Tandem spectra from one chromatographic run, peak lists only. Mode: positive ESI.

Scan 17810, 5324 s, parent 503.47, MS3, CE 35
n|m/z (Th)|intensity
1|444.33|100
2|445.39|59
3|419.55|6
4|309.44|5
5|319.53|3
6|457.09|2
7|181.32|2
8|264.17|2

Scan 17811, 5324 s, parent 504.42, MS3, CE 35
n|m/z (Th)|intensity
1|445.25|100
2|444.33|56
3|263.19|5
4|245.14|4
5|154.97|3
6|445.89|3

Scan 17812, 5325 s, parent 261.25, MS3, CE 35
n|m/z (Th)|intensity
1|243.23|100
2|147.12|13
3|187.09|13
4|163.07|8
5|191.23|8
6|201.14|7
7|151.12|7
8|101.16|6
9|159.20|5
10|116.69|5
11|99.01|4
12|130.99|4
13|149.18|4
14|121.72|4
15|215.22|4
16|161.30|3
17|144.94|3
18|135.18|3

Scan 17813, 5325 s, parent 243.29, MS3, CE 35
n|m/z (Th)|intensity
1|135.09|100
2|147.05|98
3|187.17|85
4|199.10|85
5|201.20|56
6|173.09|53
7|118.85|52
8|160.92|46
9|215.27|41
10|131.00|36
11|159.05|14

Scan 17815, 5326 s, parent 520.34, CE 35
n|m/z (Th)|intensity
1|503.50|100
2|502.45|54
3|184.00|18
4|184.97|4

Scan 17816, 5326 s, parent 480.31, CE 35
n|m/z (Th)|intensity
1|462.21|100
2|339.32|51
3|419.08|7

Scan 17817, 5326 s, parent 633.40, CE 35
n|m/z (Th)|intensity
1|520.39|100
2|568.67|68
3|614.29|42
4|393.49|32
5|335.02|24
6|615.16|12

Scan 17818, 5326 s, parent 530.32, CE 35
n|m/z (Th)|intensity
1|512.23|100
2|513.37|96
3|390.32|54
4|389.33|48
5|469.39|10
6|470.40|8
7|315.22|4
8|487.75|4
9|316.32|3

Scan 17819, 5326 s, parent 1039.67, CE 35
n|m/z (Th)|intensity
1|521.39|100
2|520.36|70
3|522.52|40
4|502.37|31
5|503.37|21
6|504.46|15
7|535.58|11
8|982.82|8
9|624.20|5
10|534.45|4
11|1023.44|4
12|1022.37|4
13|536.63|4
14|981.10|2
15|306.74|2
16|625.19|2
17|870.13|2

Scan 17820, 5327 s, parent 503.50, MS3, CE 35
n|m/z (Th)|intensity
1|444.37|100
2|443.33|17
3|181.02|4
4|164.10|3
5|163.17|3
6|185.21|3

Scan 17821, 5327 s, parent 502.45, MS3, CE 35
n|m/z (Th)|intensity
1|443.28|100
2|444.39|39
3|162.85|4

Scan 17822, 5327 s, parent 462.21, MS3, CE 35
n|m/z (Th)|intensity
1|419.21|100
2|265.20|15
3|335.17|10
4|363.23|5
5|308.49|4
6|339.46|4
7|382.38|3
8|291.47|3
9|154.99|3

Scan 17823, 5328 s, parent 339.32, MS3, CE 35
n|m/z (Th)|intensity
1|247.43|100
2|265.24|74
3|117.17|39
4|205.39|33
5|136.85|25
6|161.09|23
7|191.23|23
8|146.90|23
9|135.05|22
10|263.50|20
11|245.56|15
12|120.92|15
13|179.04|15
14|203.43|7
15|108.84|6

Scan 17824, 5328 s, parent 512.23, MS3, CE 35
n|m/z (Th)|intensity
1|469.32|100
2|358.78|10
3|315.37|10
4|331.46|9
5|371.30|8
6|145.39|6
7|217.29|3

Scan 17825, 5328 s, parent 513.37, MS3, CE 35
n|m/z (Th)|intensity
1|470.33|100
2|371.03|15
3|192.18|14
4|297.32|14
5|388.60|9
6|332.26|8
7|298.35|7
8|503.11|6
9|320.81|5
10|315.49|4
11|216.30|3
12|274.40|3
13|316.50|2

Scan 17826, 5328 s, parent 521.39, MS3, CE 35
n|m/z (Th)|intensity
1|503.54|100
2|183.96|14
3|502.41|6
4|338.59|4

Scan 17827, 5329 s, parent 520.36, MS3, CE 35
n|m/z (Th)|intensity
1|502.43|100
2|184.18|53

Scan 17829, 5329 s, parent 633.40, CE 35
n|m/z (Th)|intensity
1|520.41|100
2|615.58|69
3|506.29|61
4|503.80|37

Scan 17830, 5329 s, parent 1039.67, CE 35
n|m/z (Th)|intensity
1|521.46|100
2|520.44|69
3|522.42|36
4|503.48|32
5|504.49|29
6|535.84|25
7|624.34|20
8|623.50|20
9|517.85|6
10|625.26|5
11|536.49|5
12|920.41|4
13|534.41|4

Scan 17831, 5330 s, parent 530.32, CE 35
n|m/z (Th)|intensity
1|513.37|100
2|512.36|68
3|390.40|58
4|389.32|35
5|470.41|10
6|469.34|9
7|372.64|5
8|316.42|4
9|488.47|4
10|487.51|4
11|315.26|3
12|217.19|2
13|298.37|2

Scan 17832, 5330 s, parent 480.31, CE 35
n|m/z (Th)|intensity
1|462.29|100
2|339.39|44
3|419.22|6

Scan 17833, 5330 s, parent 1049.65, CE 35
n|m/z (Th)|intensity
1|885.00|100
2|907.12|64
3|475.05|58
4|1026.14|26

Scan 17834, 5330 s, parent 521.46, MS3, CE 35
n|m/z (Th)|intensity
1|503.62|100
2|184.14|51

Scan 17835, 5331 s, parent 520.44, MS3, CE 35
n|m/z (Th)|intensity
1|502.54|100
2|184.14|26

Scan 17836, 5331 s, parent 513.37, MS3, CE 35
n|m/z (Th)|intensity
1|470.16|100
2|316.30|26
3|178.12|16
4|359.30|16
5|401.47|8
6|234.66|8
7|298.40|7
8|439.29|5
9|327.92|4
10|200.92|3
11|162.28|3
12|297.45|3
13|357.56|3
14|176.05|2

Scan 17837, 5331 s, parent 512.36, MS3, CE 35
n|m/z (Th)|intensity
1|469.49|100
2|315.32|60
3|297.31|42
4|348.65|30
5|148.46|25

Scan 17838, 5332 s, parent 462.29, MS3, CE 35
n|m/z (Th)|intensity
1|419.11|100
2|308.46|35
3|265.18|28
4|444.61|5
5|321.21|4
6|339.36|3

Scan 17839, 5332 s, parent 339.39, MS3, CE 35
n|m/z (Th)|intensity
1|265.43|100
2|149.22|49
3|303.13|47
4|146.79|33
5|108.97|25
6|112.65|23
7|162.75|18
8|151.35|18
9|179.31|16
10|120.97|14
11|275.56|13
12|205.63|12
13|123.34|12
14|142.76|9
15|136.55|9
16|247.20|9
17|203.23|6
18|134.95|6

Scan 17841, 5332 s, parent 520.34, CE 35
n|m/z (Th)|intensity
1|502.45|100
2|184.00|17

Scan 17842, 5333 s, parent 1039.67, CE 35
n|m/z (Th)|intensity
1|520.41|100
2|521.40|80
3|503.49|38
4|522.58|26
5|502.45|26
6|504.39|9
7|535.52|8
8|624.46|8
9|981.54|8
10|623.31|7
11|534.51|5
12|625.38|3
13|445.37|2

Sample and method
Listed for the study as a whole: food metagenome, blank sample
Acquired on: LTQ-FT (Thermo Fisher Scientific)
Run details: organism: food metagenome; food: Pork hum
Title: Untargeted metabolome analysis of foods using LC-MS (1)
